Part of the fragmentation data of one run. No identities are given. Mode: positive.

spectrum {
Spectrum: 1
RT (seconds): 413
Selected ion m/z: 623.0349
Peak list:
623.0314	100.00;
540.0073	97.90;
477.9905	47.68;
558.0188	38.56;
393.9715	27.54;
475.9932	26.44;
455.9865	23.21;
541.0104	15.65;
415.9744	15.56;
413.9754	14.69;
289.9416	10.44;
351.9578	9.80;
331.9532	9.77;
290.9269	6.93
}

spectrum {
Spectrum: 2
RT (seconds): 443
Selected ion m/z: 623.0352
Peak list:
623.0319	100.00;
540.0050	90.13;
477.9905	40.37;
558.0154	38.99;
393.9699	23.44;
475.9921	19.71;
455.9887	16.27;
413.9766	11.37;
541.0043	9.63;
415.9720	9.17;
331.9568	7.45;
478.9852	7.02;
353.9550	6.95;
457.9846	6.38
}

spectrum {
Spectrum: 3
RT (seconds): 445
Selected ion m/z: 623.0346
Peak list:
623.0329	100.00;
540.0069	98.48;
477.9884	35.28;
558.0184	29.39;
393.9709	22.70;
475.9937	21.49;
413.9755	17.86;
455.9818	16.29;
415.9708	14.70;
541.0056	10.66;
331.9526	9.02;
351.9600	7.74;
125.9926	6.90;
457.9821	5.82
}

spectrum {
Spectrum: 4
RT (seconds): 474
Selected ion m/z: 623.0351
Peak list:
623.0311	100.00;
540.0062	99.83;
477.9906	41.60;
558.0181	37.26;
455.9880	24.48;
475.9939	23.64;
393.9692	21.90;
415.9716	12.66;
331.9543	12.63;
413.9778	10.56;
541.0098	8.77;
351.9593	7.93;
457.9843	7.22;
289.9416	6.73
}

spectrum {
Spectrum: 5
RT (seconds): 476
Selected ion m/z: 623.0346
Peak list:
540.0073	100.00;
623.0322	98.43;
558.0180	29.61;
477.9907	29.55;
393.9702	19.85;
475.9966	19.36;
413.9773	16.42;
455.9915	14.35;
331.9528	11.58;
415.9725	11.30;
541.0216	7.31;
351.9577	6.20;
457.9816	5.34;
559.0154	4.68
}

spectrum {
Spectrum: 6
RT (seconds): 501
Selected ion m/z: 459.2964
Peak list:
459.2991	100.00;
457.3516	42.11;
283.2635	27.54;
102.0647	9.89;
415.2904	9.63;
164.9285	9.36;
222.8812	9.36
}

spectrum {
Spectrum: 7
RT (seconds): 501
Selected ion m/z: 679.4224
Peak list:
679.4185	100.00;
211.0312	4.19
}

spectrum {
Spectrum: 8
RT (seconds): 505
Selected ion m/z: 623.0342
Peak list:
623.0321	100.00;
540.0068	81.05;
477.9896	40.55;
558.0159	24.94;
393.9697	21.23;
415.9747	17.41;
475.9933	16.73;
455.9848	14.70;
331.9514	9.93;
541.0117	9.56;
413.9785	9.39;
289.9419	9.04;
351.9562	8.39;
311.9492	4.75
}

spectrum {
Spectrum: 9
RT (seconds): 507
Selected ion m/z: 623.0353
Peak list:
623.0309	100.00;
540.0061	84.34;
477.9895	28.80;
558.0151	28.44;
475.9935	23.22;
455.9897	19.87;
393.9729	16.05;
541.0081	13.78;
415.9758	12.01;
331.9547	9.48;
413.9756	6.90;
457.9786	6.61;
353.9569	5.72;
373.9683	5.60
}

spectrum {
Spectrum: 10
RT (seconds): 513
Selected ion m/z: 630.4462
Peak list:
117.0939	100.00;
447.2970	65.58;
157.1212	64.31;
622.4243	44.80;
609.4815	44.17;
283.2690	39.60;
215.1617	38.31
}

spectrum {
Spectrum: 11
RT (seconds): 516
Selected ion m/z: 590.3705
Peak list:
587.4097	100.00;
588.4134	56.30;
587.5410	12.74;
262.1446	4.71;
191.1451	4.21;
472.2827	4.21;
588.5569	3.82
}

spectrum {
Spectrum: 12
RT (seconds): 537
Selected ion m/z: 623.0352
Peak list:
540.0075	100.00;
623.0299	94.86;
477.9876	39.15;
558.0182	34.83;
393.9691	24.00;
475.9947	23.78;
455.9871	23.39;
413.9795	16.61;
541.0112	12.67;
351.9594	11.07;
331.9509	9.04;
415.9769	8.95;
333.9460	8.05;
395.9633	6.34
}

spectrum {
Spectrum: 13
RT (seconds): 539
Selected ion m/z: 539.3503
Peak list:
539.3500	100.00;
311.2941	55.52;
377.2141	6.32;
299.3065	6.21;
211.1165	4.29;
331.8323	4.24;
308.0490	4.06;
144.0805	3.95;
89.0612	3.78;
283.2558	3.67;
312.2817	3.67;
224.9458	3.39;
500.9837	3.39;
397.3099	3.33
}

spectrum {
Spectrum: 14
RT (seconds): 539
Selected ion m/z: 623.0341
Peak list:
623.0311	100.00;
540.0066	83.04;
477.9905	29.21;
558.0198	21.60;
475.9897	21.21;
393.9687	15.85;
455.9888	13.82;
415.9723	12.22;
331.9531	10.26;
413.9771	9.59;
457.9871	8.58;
289.9442	5.90;
290.9272	5.52;
541.0102	5.25
}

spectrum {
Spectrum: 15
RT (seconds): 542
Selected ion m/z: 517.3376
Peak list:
517.3368	100.00;
311.2953	23.27;
213.0753	3.02;
312.3019	2.77;
283.1794	2.66;
89.0574	2.23;
198.0225	2.01;
244.9821	1.73;
292.0843	1.65
}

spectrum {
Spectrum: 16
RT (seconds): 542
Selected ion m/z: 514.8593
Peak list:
311.2931	100.00;
312.3007	37.28;
123.1166	14.03;
377.2168	13.40;
162.0727	12.33;
424.7111	11.25;
136.0411	10.32;
89.0607	10.17;
270.1363	10.17;
244.8697	9.70;
213.0690	9.55;
221.1453	9.55
}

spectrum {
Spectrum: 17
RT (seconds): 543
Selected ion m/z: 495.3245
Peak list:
495.3225	100.00;
311.2928	51.03;
312.3001	14.69;
493.2991	5.34;
101.0578	4.79;
269.1367	4.18;
174.1523	3.93;
316.7732	3.50
}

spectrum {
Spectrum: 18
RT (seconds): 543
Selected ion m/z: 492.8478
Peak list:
311.2943	100.00;
312.2943	24.76;
313.7478	10.61;
298.1795	9.19;
134.0897	9.05;
202.8941	8.20
}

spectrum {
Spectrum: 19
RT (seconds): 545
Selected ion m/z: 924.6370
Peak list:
924.6287	100.00;
922.0017	8.09;
921.3318	4.10;
311.2909	3.73;
172.0137	3.19
}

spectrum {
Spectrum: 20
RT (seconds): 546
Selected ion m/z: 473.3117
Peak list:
473.3083	100.00;
311.2957	34.06;
133.0884	10.63;
184.8889	7.48;
337.9550	7.28;
185.8880	7.09;
90.9763	6.59;
471.3553	6.59;
362.2086	6.49
}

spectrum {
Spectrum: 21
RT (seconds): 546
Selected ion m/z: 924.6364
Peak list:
924.6325	100.00;
922.0112	2.01;
312.2927	1.68
}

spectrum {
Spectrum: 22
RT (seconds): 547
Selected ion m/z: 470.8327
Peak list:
311.2893	100.00;
80.0543	39.77;
309.2803	34.25;
133.0877	33.15
}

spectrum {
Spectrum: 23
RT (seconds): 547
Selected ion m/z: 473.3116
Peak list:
473.3074	100.00;
311.2939	38.84;
184.8883	10.17;
197.1291	8.95;
401.2264	8.83;
111.1174	7.84;
417.2260	7.23
}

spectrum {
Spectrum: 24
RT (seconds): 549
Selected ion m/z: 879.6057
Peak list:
879.5980	100.00;
311.2929	0.53
}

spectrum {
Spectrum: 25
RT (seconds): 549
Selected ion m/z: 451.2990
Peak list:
451.2939	100.00;
417.2224	30.30;
311.2815	29.86;
449.2561	27.71;
393.2236	26.83
}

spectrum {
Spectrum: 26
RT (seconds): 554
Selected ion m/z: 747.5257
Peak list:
747.5220	100.00
}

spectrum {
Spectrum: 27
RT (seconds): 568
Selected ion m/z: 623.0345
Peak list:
623.0332	100.00;
540.0056	91.42;
477.9885	40.25;
558.0148	31.87;
475.9964	21.84;
393.9702	21.25;
455.9851	21.10;
413.9765	15.22;
541.0081	14.22;
415.9724	13.44;
331.9554	9.73;
457.9823	6.30;
269.9374	6.23;
329.9599	6.03
}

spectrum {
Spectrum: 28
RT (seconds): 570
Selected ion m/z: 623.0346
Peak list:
540.0049	100.00;
623.0321	86.33;
477.9895	35.96;
558.0133	34.99;
455.9867	21.58;
393.9703	21.15;
475.9932	18.51;
415.9758	15.62;
413.9781	12.90;
541.0100	11.69;
331.9577	11.29;
457.9860	7.62;
289.9420	5.97;
351.9636	5.83
}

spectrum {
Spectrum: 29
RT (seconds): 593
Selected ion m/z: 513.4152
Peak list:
513.4122	100.00;
133.9900	5.39
}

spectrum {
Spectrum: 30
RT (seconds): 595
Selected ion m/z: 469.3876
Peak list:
469.3870	100.00;
351.8093	4.12
}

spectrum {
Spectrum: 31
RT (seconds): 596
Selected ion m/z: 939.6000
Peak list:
939.5986	100.00;
640.4145	4.66;
563.2068	3.26;
528.3161	2.80;
471.2362	2.76
}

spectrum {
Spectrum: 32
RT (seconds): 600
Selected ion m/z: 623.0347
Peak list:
540.0065	100.00;
623.0323	87.67;
477.9909	35.79;
558.0154	31.65;
475.9923	19.52;
455.9874	16.70;
393.9699	16.08;
415.9710	15.42;
413.9769	14.36;
541.0082	11.41;
331.9531	8.84;
351.9627	7.57;
457.9822	6.28;
289.9396	5.47
}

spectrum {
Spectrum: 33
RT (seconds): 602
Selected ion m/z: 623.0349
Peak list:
540.0046	100.00;
623.0323	93.94;
477.9903	36.89;
558.0167	32.95;
475.9932	20.33;
393.9722	19.92;
455.9876	18.07;
413.9769	14.61;
415.9727	12.98;
541.0089	11.18;
331.9528	10.22;
351.9591	8.93;
457.9838	6.99;
289.9433	5.94
}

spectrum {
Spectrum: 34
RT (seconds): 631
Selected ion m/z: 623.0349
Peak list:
540.0062	100.00;
623.0307	85.93;
477.9884	37.40;
558.0157	29.72;
475.9931	25.14;
393.9701	17.79;
455.9860	16.14;
413.9775	15.59;
415.9716	14.24;
541.0099	13.48;
331.9529	10.49;
289.9435	8.20;
351.9583	7.39;
457.9808	6.19
}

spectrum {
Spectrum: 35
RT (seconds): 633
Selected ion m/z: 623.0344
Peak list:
540.0061	100.00;
623.0320	97.13;
477.9898	32.08;
558.0173	31.02;
475.9936	18.99;
455.9854	17.79;
393.9700	17.77;
415.9742	13.67;
413.9792	12.34;
541.0092	11.26;
351.9619	8.54;
331.9544	7.62;
289.9433	6.77;
457.9842	5.96
}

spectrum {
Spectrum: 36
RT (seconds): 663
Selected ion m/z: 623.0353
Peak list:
623.0312	100.00;
540.0045	95.66;
477.9892	35.73;
558.0146	33.19;
393.9712	21.27;
455.9874	18.99;
475.9940	18.38;
331.9544	14.35;
415.9706	10.90;
413.9776	10.72;
541.0071	10.44;
351.9624	8.50;
289.9424	6.89;
291.9383	4.24
}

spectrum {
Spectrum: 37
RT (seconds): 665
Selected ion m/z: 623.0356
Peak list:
623.0324	100.00;
540.0059	75.92;
477.9900	30.01;
558.0177	24.12;
393.9709	19.15;
475.9934	14.66;
455.9881	13.92;
331.9546	10.75;
415.9750	10.42;
413.9781	9.85;
351.9621	7.90;
541.0100	7.14;
478.9875	4.86;
353.9569	4.30
}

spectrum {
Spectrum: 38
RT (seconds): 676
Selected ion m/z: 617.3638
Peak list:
615.5784	100.00;
219.1719	43.21;
336.1208	22.49;
220.1812	13.18;
354.1319	12.99;
353.1363	12.60;
558.0153	12.60;
243.2232	12.02;
478.9554	11.82;
203.1353	11.63;
287.1766	11.63;
239.0966	11.43;
477.9838	11.05
}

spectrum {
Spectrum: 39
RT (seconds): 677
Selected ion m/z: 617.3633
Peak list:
219.1753	100.00;
336.1199	23.25;
220.1807	20.45;
615.5759	18.58;
351.1282	15.98;
259.1704	10.44;
338.1240	10.30;
355.1246	9.43;
333.1041	8.35;
540.0118	7.78;
339.1151	6.91;
354.1323	6.62;
337.1371	5.98;
353.1240	5.69
}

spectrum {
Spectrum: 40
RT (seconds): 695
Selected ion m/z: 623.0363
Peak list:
623.0297	100.00;
540.0078	85.06;
558.0192	37.10;
477.9871	26.90;
476.0032	20.66;
541.0107	20.12;
413.9790	16.56;
393.9657	15.47;
415.9714	13.35;
455.9846	13.35;
559.0252	11.77;
457.9779	11.63;
411.9926	10.27;
351.9608	9.03
}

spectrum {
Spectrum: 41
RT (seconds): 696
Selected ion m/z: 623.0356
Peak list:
540.0051	100.00;
623.0325	98.73;
477.9928	43.25;
558.0198	25.04;
476.0018	23.69;
393.9669	17.01;
415.9725	14.31;
331.9520	13.79;
416.9688	11.01;
125.9916	10.34;
455.9770	10.27;
541.0045	9.59;
476.9982	8.77;
351.9666	8.47
}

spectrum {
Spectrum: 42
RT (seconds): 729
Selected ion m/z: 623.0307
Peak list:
623.0345	100.00;
540.0060	67.03;
176.0640	44.36;
475.9924	37.46;
477.9870	37.46;
292.9797	34.50;
225.0171	32.03;
250.9955	31.53;
331.9594	30.55;
447.1620	28.57
}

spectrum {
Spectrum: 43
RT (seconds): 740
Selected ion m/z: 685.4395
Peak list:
685.4361	100.00;
226.9462	5.03;
174.0508	3.52;
107.9611	3.47;
562.9025	3.02;
647.2160	2.87
}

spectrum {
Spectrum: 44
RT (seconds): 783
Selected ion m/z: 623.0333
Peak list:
623.0306	100.00;
226.9513	65.73;
540.0087	59.79;
158.9649	57.33;
477.9868	37.40;
263.1572	30.76;
558.0187	29.03;
230.0708	24.83;
105.0005	22.73;
209.9557	22.38;
148.9361	21.34;
212.0551	20.97;
168.0003	20.28
}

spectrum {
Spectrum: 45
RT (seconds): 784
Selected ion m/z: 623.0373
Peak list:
540.0098	100.00;
623.0352	51.47;
216.9217	38.07;
558.0089	38.07;
246.9854	30.57;
226.9565	26.01;
418.9979	19.84;
134.0237	19.04;
393.9620	17.70;
283.2631	17.43;
353.9580	17.43;
90.9796	17.15;
485.9802	16.89;
242.8429	16.62
}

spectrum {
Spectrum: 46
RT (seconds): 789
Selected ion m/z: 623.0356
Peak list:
623.0332	100.00;
540.0057	83.73;
477.9866	37.49;
558.0109	30.91;
393.9737	24.98;
415.9699	21.79;
475.9958	21.35;
541.0071	21.08;
455.9918	17.03;
351.9567	15.01;
478.9854	10.40;
413.9832	10.19;
289.9391	9.42;
176.0645	9.22
}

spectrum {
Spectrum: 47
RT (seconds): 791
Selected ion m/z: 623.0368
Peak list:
540.0057	100.00;
623.0369	92.14;
226.9503	70.65;
477.9930	45.41;
558.0101	41.30;
475.9966	30.48;
455.9920	30.16;
216.9244	28.53;
218.9222	22.95;
158.9651	20.33;
393.9653	19.68;
289.9305	19.50;
558.0491	19.02;
267.9394	18.19
}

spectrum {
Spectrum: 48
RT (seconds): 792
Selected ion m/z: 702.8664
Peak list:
226.9514	100.00;
158.9657	15.34;
362.9275	13.89;
294.9373	11.18;
90.9786	5.34;
227.9558	4.66;
430.8997	4.53;
430.9279	4.19;
200.9482	2.83;
228.9600	2.76
}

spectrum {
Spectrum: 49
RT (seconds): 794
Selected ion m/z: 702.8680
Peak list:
226.9516	100.00;
158.9640	14.55;
362.9253	13.92;
294.9416	7.79;
227.9538	7.23;
430.9121	5.83
}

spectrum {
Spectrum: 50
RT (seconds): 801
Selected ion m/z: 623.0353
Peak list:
623.0337	100.00;
540.0070	99.84;
558.0190	31.27;
477.9904	27.43;
475.9902	21.00;
393.9688	20.11;
541.0153	14.65;
455.9892	14.18;
413.9800	8.60;
415.9769	8.54;
373.9612	6.02;
351.9598	5.76;
433.9868	5.50;
125.9906	5.41
}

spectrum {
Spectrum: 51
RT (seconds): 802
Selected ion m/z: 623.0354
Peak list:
623.0331	100.00;
540.0056	82.66;
477.9903	24.27;
558.0185	22.29;
475.9933	19.33;
393.9716	13.39;
455.9838	13.24;
415.9747	9.35;
331.9514	7.96;
541.0102	7.43;
457.9828	7.38;
411.9774	6.04;
413.9793	5.80;
269.9368	4.86
}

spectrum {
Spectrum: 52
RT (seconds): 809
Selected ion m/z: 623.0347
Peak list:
623.0305	100.00;
540.0051	94.94;
477.9876	41.64;
558.0170	32.17;
475.9943	23.98;
393.9720	22.63;
415.9706	17.03;
331.9529	14.66;
455.9874	13.89;
413.9774	12.44;
541.0104	11.64;
351.9569	9.43;
289.9424	7.72;
353.9550	6.25
}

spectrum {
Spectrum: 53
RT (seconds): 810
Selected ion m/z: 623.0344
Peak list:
623.0319	100.00;
540.0054	93.96;
477.9875	40.44;
558.0178	27.34;
393.9720	19.76;
455.9879	18.50;
475.9918	16.69;
413.9755	13.95;
415.9746	12.36;
331.9550	10.06;
541.0089	9.34;
289.9429	6.56;
351.9595	5.66;
457.9817	4.97
}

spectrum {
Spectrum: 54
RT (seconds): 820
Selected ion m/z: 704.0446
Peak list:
644.0106	100.00;
622.0285	25.85;
645.0152	13.12;
602.0245	5.02;
701.9543	4.17;
266.9102	3.55;
623.0424	3.31;
646.0154	2.73;
152.0580	2.39;
150.9796	2.23;
695.9727	2.11
}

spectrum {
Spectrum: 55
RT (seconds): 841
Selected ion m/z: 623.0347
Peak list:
540.0090	100.00;
623.0342	97.91;
477.9919	39.91;
558.0193	34.08;
455.9888	21.71;
393.9710	21.01;
475.9966	20.60;
413.9766	14.38;
415.9741	12.75;
541.0098	12.56;
331.9573	8.93;
351.9624	7.64;
289.9438	4.71;
457.9869	4.61
}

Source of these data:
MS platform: maXis
Treatment: Glycocholic acid
Setting: bioreactor
Time: 1 h
Study: Bile Acid Bioreactor Samples
Repository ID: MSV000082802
